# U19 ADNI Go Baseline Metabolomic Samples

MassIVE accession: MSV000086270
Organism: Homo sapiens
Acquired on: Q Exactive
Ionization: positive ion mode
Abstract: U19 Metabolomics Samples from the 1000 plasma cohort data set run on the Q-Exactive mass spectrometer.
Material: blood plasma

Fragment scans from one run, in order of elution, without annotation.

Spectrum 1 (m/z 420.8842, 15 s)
strong (>30%): 80.948 191.040
medium (5-30%): 82.945 191.076 306.764 306.976
weak (<5%): 132.987

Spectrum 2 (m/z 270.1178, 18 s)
strong (>30%): 80.948 135.003
medium (5-30%): 104.993 212.999 234.981
weak (<5%): 62.982 156.077

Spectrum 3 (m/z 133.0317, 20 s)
strong (>30%): 86.097
medium (5-30%): 69.070 87.100

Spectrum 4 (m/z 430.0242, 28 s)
strong (>30%): 196.034 372.066
medium (5-30%): 60.919 80.948 116.993 186.135 200.863 221.003 327.964 373.069

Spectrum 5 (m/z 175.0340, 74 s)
strong (>30%): 106.992 125.003 128.951 158.003
medium (5-30%): 55.935 72.081 97.008 135.945 146.961 175.034

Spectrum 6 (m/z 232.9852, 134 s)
strong (>30%): 153.029 232.985
medium (5-30%): 125.936 154.032

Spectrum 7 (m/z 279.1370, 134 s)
strong (>30%): 149.023 219.056
medium (5-30%): 90.977 167.911

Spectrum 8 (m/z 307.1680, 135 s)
strong (>30%): 74.097
medium (5-30%): 181.017 199.028 244.980 262.989 281.000
weak (<5%): 75.100

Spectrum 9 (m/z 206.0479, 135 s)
strong (>30%): 84.960 143.997
medium (5-30%): 88.022 102.971 116.053 125.986 149.049 162.008 162.015 184.970

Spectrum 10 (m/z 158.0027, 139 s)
strong (>30%): 55.935 97.008 106.992 113.964 125.003 128.951
medium (5-30%): 90.977 131.974 135.945 146.961

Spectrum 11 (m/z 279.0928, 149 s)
strong (>30%): 279.093
medium (5-30%): 80.948 82.945 86.097 90.977 149.023 219.057
weak (<5%): 164.920 192.146 204.043

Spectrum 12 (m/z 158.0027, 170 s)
strong (>30%): 97.008 106.992 113.964 125.003 128.951
medium (5-30%): 55.935 78.998 90.977 135.945 146.961
